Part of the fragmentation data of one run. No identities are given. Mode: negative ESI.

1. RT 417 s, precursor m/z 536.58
strong (>30%): 454.84

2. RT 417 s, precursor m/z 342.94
strong (>30%): 118.92 208.64

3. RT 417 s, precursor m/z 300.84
strong (>30%): 241.12

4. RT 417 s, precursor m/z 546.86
strong (>30%): 126.91 340.74 421.67

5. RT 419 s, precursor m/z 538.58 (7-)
strong (>30%): 126.91 456.81
medium (5-30%): 1190.55 1468.70

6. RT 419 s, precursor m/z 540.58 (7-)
strong (>30%): 126.90
medium (5-30%): 272.98 458.81 666.47 1041.59

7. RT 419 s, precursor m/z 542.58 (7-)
strong (>30%): 126.91
medium (5-30%): 160.84 216.83 380.87 458.81 544.87

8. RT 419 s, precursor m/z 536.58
strong (>30%): 126.91 320.96

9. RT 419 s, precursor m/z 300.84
strong (>30%): 286.13

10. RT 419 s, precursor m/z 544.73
strong (>30%): 126.90
medium (5-30%): 174.84 256.95 305.95

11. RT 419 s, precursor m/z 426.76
strong (>30%): 126.91 347.85 423.61

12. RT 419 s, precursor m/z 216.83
strong (>30%): 172.84 174.84

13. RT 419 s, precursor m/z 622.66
strong (>30%): 116.93 126.91 172.84 216.83

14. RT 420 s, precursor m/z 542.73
strong (>30%): 126.90

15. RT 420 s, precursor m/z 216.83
strong (>30%): 172.84

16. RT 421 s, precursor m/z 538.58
strong (>30%): 126.91

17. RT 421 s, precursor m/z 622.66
strong (>30%): 126.91
medium (5-30%): 172.84 214.84 218.83 240.76

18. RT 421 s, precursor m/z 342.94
strong (>30%): 118.92 172.84

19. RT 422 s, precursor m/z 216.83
strong (>30%): 172.84

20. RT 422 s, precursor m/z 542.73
strong (>30%): 126.90
medium (5-30%): 271.93

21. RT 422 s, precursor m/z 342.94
strong (>30%): 172.84

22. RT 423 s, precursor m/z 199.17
strong (>30%): 199.17

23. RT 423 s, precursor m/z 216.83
strong (>30%): 172.85

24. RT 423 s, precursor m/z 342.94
strong (>30%): 172.84

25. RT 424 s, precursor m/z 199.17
strong (>30%): 199.17
medium (5-30%): 113.37

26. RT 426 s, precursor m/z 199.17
strong (>30%): 199.17
medium (5-30%): 181.16

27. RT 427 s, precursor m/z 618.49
strong (>30%): 126.91

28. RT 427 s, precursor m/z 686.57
strong (>30%): 126.90 172.85 190.88 362.87 388.77

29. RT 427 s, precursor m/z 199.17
strong (>30%): 199.17

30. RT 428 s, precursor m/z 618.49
strong (>30%): 126.90 170.84 172.84 214.84 216.83 250.75

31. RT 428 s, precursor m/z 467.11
strong (>30%): 126.91

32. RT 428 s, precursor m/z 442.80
strong (>30%): 126.90

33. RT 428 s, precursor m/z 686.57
strong (>30%): 126.90
medium (5-30%): 190.88 192.88 248.75 250.75 316.74

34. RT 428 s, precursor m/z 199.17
strong (>30%): 199.17

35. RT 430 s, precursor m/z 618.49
strong (>30%): 126.90 192.88

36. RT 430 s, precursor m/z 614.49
strong (>30%): 126.91 250.75 276.80 496.81

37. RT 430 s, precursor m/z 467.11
strong (>30%): 126.91 341.85 389.26

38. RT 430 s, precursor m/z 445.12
strong (>30%): 126.90

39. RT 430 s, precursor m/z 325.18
strong (>30%): 325.19

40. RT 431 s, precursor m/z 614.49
strong (>30%): 126.91

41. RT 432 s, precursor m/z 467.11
strong (>30%): 126.90 351.00 389.25 407.26 408.27 409.27

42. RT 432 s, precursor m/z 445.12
strong (>30%): 126.91

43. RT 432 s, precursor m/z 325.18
strong (>30%): 325.18
medium (5-30%): 188.94

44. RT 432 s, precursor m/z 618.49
strong (>30%): 126.90
medium (5-30%): 216.84 479.09

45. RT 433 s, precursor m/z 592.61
strong (>30%): 126.91 430.76
medium (5-30%): 255.89 374.75

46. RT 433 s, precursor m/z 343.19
strong (>30%): 343.19
medium (5-30%): 227.11

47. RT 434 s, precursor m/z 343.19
strong (>30%): 343.19

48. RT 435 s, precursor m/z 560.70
strong (>30%): 116.93 126.90

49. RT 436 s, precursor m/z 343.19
strong (>30%): 343.19
weak (<5%): 197.16 227.11

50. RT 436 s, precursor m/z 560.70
strong (>30%): 126.91 266.83 273.13

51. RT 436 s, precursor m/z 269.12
strong (>30%): 195.09 254.10
medium (5-30%): 151.11 196.09 197.03 255.10

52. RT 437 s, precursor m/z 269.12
strong (>30%): 195.09 254.10 255.10
medium (5-30%): 197.03

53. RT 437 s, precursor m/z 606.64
strong (>30%): 126.90 374.89

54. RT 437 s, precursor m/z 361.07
strong (>30%): 126.91

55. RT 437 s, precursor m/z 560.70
strong (>30%): 126.91

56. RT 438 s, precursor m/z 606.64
strong (>30%): 126.90
medium (5-30%): 139.04 351.14

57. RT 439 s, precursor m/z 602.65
strong (>30%): 126.91

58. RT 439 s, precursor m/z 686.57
strong (>30%): 116.93 126.90

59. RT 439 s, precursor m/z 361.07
strong (>30%): 126.91
medium (5-30%): 233.15 361.07

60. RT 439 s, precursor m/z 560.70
strong (>30%): 126.90

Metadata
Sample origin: Asparagopsis taxiformis
MS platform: Bruker timsTOF
Material: gametophyte thalli
Sampling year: 2021
Time: Summer
Run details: chromatography: Reversed phase; Phenomenex Kinetex C18 (50 x 2.1mm,1.7um); month: 8; sample source: sample
Study: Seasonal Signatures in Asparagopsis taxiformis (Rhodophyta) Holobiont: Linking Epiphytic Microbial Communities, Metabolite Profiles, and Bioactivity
